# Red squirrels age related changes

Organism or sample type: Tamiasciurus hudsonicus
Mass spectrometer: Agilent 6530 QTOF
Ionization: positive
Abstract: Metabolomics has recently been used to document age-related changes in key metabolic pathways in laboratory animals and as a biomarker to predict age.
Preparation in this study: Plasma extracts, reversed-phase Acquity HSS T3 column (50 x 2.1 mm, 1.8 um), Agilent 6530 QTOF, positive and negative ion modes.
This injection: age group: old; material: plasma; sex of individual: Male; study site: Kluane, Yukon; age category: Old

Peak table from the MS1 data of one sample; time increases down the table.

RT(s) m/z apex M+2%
1016 533.244 3.9e3 -
1016 287.204 2.9e3 -
1018 295.226 5.1e3 -
1018 288.290 6.5e3 -
1018 348.275 3.4e3 -
1020 321.241 4.3e3 -
1021 327.182 1.7e4 -
1021 192.074 1.5e4 -
1021 399.111 9.5e3 -
1021 398.104 6.5e3 -
1021 125.133 6.3e3 -
1021 383.146 5.6e3 -
1021 151.148 5.0e3 -
1021 345.198 4.4e3 -
1021 369.193 4.2e3 -
1021 401.116 3.2e3 46
1021 389.157 3.0e3 -
1021 429.146 7.0e3 -
1021 351.215 5.2e3 -
1021 95.086 4.4e3 -
1022 554.300 3.5e3 -
1022 331.192 4.0e3 -
1022 354.229 3.9e3 -
1023 592.370 1.2e4 8
1023 303.232 4.0e3 -
1023 313.183 8.8e3 -
1023 239.162 6.2e3 -
1023 535.255 4.1e3 -
1024 479.265 1.3e4 -
1024 359.220 4.6e3 -
1024 319.225 3.6e3 -
1025 337.237 6.6e3 -
1025 373.273 3.3e3 -
1026 329.129 1.1e4 -
1026 327.195 1.1e4 -
1026 143.961 7.4e3 -
1026 142.064 6.5e3 -
1026 461.254 4.4e3 -
1026 246.177 3.8e3 -
1026 511.324 3.3e3 -
1027 162.579 7.4e3 -
1027 262.202 2.9e3 -
1027 437.220 2.8e3 -
1027 287.222 1.8e4 -
1027 269.209 1.3e4 -
1027 437.215 3.1e3 -
1028 235.133 7.5e3 -
1028 289.142 5.8e3 -
1028 299.201 4.3e3 -
1028 519.256 2.9e3 -
1029 301.216 4.8e3 -
1029 185.153 3.8e3 -
1029 167.142 2.9e3 -
1029 225.147 2.8e3 -
1030 517.242 6.5e3 -
1030 502.246 4.3e3 13
1030 257.173 4.8e3 -
1030 233.152 4.6e3 -
1030 384.275 4.0e3 -
1031 347.221 5.9e3 -
1031 348.270 2.8e3 -
1031 274.275 9.9e3 -
1032 184.989 6.0e3 -
1032 369.205 4.4e3 -
1032 354.234 3.6e3 -
1033 295.225 4.5e3 -
1033 348.266 2.8e3 -
1033 259.095 5.7e3 -
1034 185.101 3.0e3 -
1034 239.162 6.6e3 -
1035 303.219 1.0e4 -
1035 341.167 9.4e3 -
1035 199.169 4.4e3 -
1035 355.226 3.2e3 -
1035 259.172 4.3e3 -
1035 357.137 4.3e3 -
1036 252.160 2.9e3 -
1036 818.088 3.5e3 -
1036 305.176 2.7e3 -
1037 207.138 3.3e3 -
1037 287.189 5.8e3 -
1037 818.417 4.4e3 -
1038 180.074 2.8e3 -
1039 343.175 1.6e4 -
1039 193.123 3.0e3 -
1039 315.197 3.9e3 -
1041 501.247 4.1e3 -
1041 516.263 3.7e3 -
1041 538.250 2.8e3 -
1042 237.149 4.8e3 -
1042 349.203 3.3e3 -
1042 371.186 3.1e3 -
1042 209.047 3.0e3 -
1042 413.087 4.5e3 -
1043 235.152 3.5e3 -
1043 213.153 3.4e3 -
1043 263.164 3.6e3 -
1045 272.103 2.7e3 -
1046 250.120 1.6e4 -
1046 143.962 6.8e3 -
